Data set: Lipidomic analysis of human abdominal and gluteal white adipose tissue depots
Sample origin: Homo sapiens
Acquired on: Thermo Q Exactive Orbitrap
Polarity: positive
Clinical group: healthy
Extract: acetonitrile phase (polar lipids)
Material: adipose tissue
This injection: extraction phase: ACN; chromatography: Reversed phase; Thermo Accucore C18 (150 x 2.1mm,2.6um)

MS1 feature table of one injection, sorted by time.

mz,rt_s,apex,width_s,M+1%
329.3613,1440,5.3e4,24,-
436.8589,1440,4.9e4,29,-
341.0943,1440,4.9e4,16,-
675.4160,1440,4.6e4,19,-
479.1075,1440,4.6e4,32,-
347.3163,1440,4.0e4,24,-
271.1895,1442,5.9e4,517,-
271.1159,1442,4.5e4,35,-
761.2222,1442,4.4e4,50,-
787.8430,1445,1.0e5,721,-
415.1067,1445,5.0e4,16,-
532.8830,1445,5.0e4,64,-
372.1366,1445,4.9e4,32,-
255.1962,1448,5.9e4,143,-
894.8117,1448,5.7e4,32,-
908.7919,1448,5.0e4,13,-
907.7805,1448,4.5e4,19,-
465.3628,1450,4.7e4,42,-
670.5635,1453,5.8e4,319,-
974.8159,1453,5.0e4,45,-
852.7316,1453,4.6e4,29,-
329.1601,1453,4.6e4,53,-
880.8324,1458,9.2e4,21,-
885.7895,1458,6.7e4,11,-
402.3585,1458,6.1e4,85,-
300.2176,1458,5.6e4,125,-
699.5975,1458,5.4e4,77,-
550.4178,1458,5.1e4,24,-
810.7192,1458,4.7e4,27,-
657.5874,1458,4.5e4,32,-
711.8233,1458,4.2e4,21,-
409.2728,1458,4.0e4,27,-
272.9452,1461,4.9e4,16,-
450.3589,1464,6.2e4,66,-
356.3894,1466,5.1e4,50,-
267.2325,1466,4.8e4,19,-
906.7762,1469,7.0e4,306,-
684.6144,1469,4.9e4,42,-
303.2901,1469,4.7e4,56,-
352.9848,1469,4.6e4,24,-
518.4336,1469,3.9e4,21,-
325.2005,1472,5.6e4,29,-
392.9376,1474,6.4e4,136,-
415.1067,1474,5.7e4,24,-
633.8075,1474,4.6e4,69,-
299.1477,1474,4.2e4,37,-
335.2567,1477,5.3e4,130,-
623.3054,1480,6.5e4,767,-
396.9079,1480,4.9e4,40,-
383.3164,1482,4.6e4,19,-
532.8829,1482,4.5e4,32,-
391.3421,1485,5.1e4,32,-
557.8644,1485,5.0e4,85,-
907.7810,1485,4.5e4,29,-
326.3425,1488,4.4e4,37,-
453.1669,1488,4.4e4,74,-
905.7624,1488,4.3e4,24,-
481.2853,1490,5.4e4,45,-
418.3497,1490,4.9e4,61,-
341.2329,1493,6.0e4,194,-
693.8386,1493,4.6e4,16,-
446.3486,1493,4.3e4,35,-
252.2044,1493,4.2e4,24,-
537.1678,1496,6.9e4,104,-
270.3162,1496,5.9e4,253,-
300.2178,1496,5.5e4,21,-
672.7791,1496,5.1e4,35,-
385.2107,1496,4.8e4,74,-
888.7663,1496,4.5e4,42,-
303.2900,1496,4.1e4,21,-
465.3624,1496,4.1e4,27,-
325.2377,1496,3.9e4,16,-
460.2937,1498,5.2e4,82,-
683.6031,1498,5.1e4,66,-
269.1372,1498,4.5e4,11,-
427.2463,1501,6.3e4,402,-
894.8119,1501,5.5e4,53,-
633.8076,1501,5.4e4,27,-
684.6146,1501,4.7e4,27,-
267.2325,1501,4.5e4,24,-
891.7865,1504,5.2e4,21,-
627.2384,1504,4.7e4,11,-
326.2331,1506,4.1e4,27,-
601.5245,1509,5.6e4,207,-
659.5151,1509,4.7e4,40,-
867.7847,1512,1.0e5,809,-
830.8092,1512,6.4e4,115,-
263.0821,1512,6.0e4,183,-
548.3478,1512,4.9e4,24,-
635.8810,1514,6.7e4,464,-
516.3918,1514,5.3e4,104,-
797.7433,1514,5.1e4,24,-
461.3280,1514,4.5e4,29,-
357.2042,1514,4.4e4,35,-
327.2025,1514,4.2e4,16,-
770.8527,1517,2.4e5,568,-
906.8279,1517,7.9e4,154,-
260.9495,1517,6.2e4,64,-
489.8772,1517,5.8e4,303,-
638.3103,1517,5.3e4,80,-
685.4944,1520,5.5e4,74,-
286.9077,1522,4.9e4,16,-
896.7982,1525,9.7e4,250,-
311.2952,1525,4.4e4,13,-
460.9255,1527,8.0e4,643,-
643.8364,1527,6.2e4,178,-
330.2645,1527,6.1e4,13,-
964.7858,1530,7.3e4,223,-
371.8854,1533,5.9e4,494,-
874.7870,1533,5.2e4,45,-
353.2310,1533,4.5e4,27,-
660.2921,1533,4.3e4,19,-
432.9195,1535,5.6e4,202,-
774.2752,1535,5.1e4,128,-
828.8114,1538,1.4e5,501,-
567.8936,1538,8.5e4,654,-
391.3420,1538,5.3e4,53,-
281.2116,1538,4.8e4,56,-
408.9182,1541,5.1e4,37,-
504.3210,1543,6.1e4,90,-
888.7668,1543,5.5e4,85,-
703.8681,1543,5.4e4,98,-
879.8217,1543,5.1e4,58,-
267.2325,1543,5.0e4,35,-
409.2726,1543,4.9e4,29,-
300.2176,1543,4.7e4,32,-
456.3180,1543,4.2e4,24,-
416.3744,1546,5.1e4,21,-
476.3310,1546,5.0e4,69,-
528.9135,1549,6.3e4,199,-
810.7190,1549,5.3e4,93,-
350.0642,1549,4.6e4,24,-
312.2534,1549,4.5e4,53,-
908.7936,1551,5.3e4,66,-
761.2221,1551,4.7e4,37,-
415.1066,1554,5.3e4,152,-
624.9317,1554,4.1e4,21,-
406.9538,1557,7.4e4,311,-
767.7852,1557,5.5e4,29,-
317.3055,1557,4.8e4,29,-
629.5559,1559,8.2e4,702,-
303.2900,1559,5.8e4,48,-
436.8592,1559,5.4e4,77,-
774.2750,1562,5.9e4,30,-
687.4440,1565,5.6e4,69,-
516.3914,1565,4.7e4,51,-
838.8399,1568,1.5e5,546,-
325.2007,1568,5.3e4,77,-
460.2934,1568,5.1e4,43,-
402.3584,1568,4.6e4,48,-
837.7379,1570,6.1e4,59,-
383.3165,1570,5.7e4,48,-
357.2043,1570,4.6e4,45,-
353.9017,1570,4.3e4,30,-
399.3479,1575,4.8e4,11,-
974.8154,1578,6.0e4,101,-
820.7799,1578,5.7e4,122,-
271.1160,1578,4.9e4,72,-
726.6254,1578,4.6e4,75,-
832.2422,1581,7.7e4,507,66
557.8646,1581,5.9e4,99,-
418.3497,1581,5.1e4,19,-
454.8666,1581,4.6e4,11,-
356.2894,1581,4.4e4,29,-
336.2389,1584,5.3e4,32,-
762.8215,1586,8.5e4,475,-
270.2149,1586,6.4e4,364,-
659.5148,1586,5.9e4,59,-
907.7793,1586,5.4e4,43,-
532.3857,1586,5.4e4,24,-
853.7304,1589,6.7e4,210,-
478.9284,1589,5.8e4,69,-
350.0644,1589,4.1e4,24,-
838.7505,1592,1.4e5,782,-
852.7313,1592,5.6e4,109,-
372.1671,1592,4.8e4,21,-
575.8489,1594,6.4e4,584,-
325.2377,1594,5.6e4,136,-
548.3475,1594,5.1e4,27,-
305.1730,1594,4.8e4,21,-
615.5809,1594,4.2e4,16,-
303.2900,1600,5.2e4,16,-
864.7661,1602,2.1e5,790,-
708.5140,1602,5.1e4,29,-
408.9180,1602,4.5e4,16,-
325.2930,1607,1.4e5,13,-
740.7662,1607,5.6e4,61,-
473.3255,1607,4.6e4,24,-
297.2068,1610,4.1e4,11,-
488.3595,1613,7.8e4,1228,-
687.2032,1613,7.0e4,523,-
255.1961,1613,6.5e4,247,-
263.1648,1613,6.2e4,369,-
670.5635,1613,5.8e4,114,-
502.4113,1613,5.5e4,90,-
416.3747,1613,5.4e4,40,-
353.2307,1613,5.3e4,77,-
456.3184,1613,4.7e4,27,-
312.2536,1613,4.7e4,42,-
269.1374,1613,4.5e4,48,-
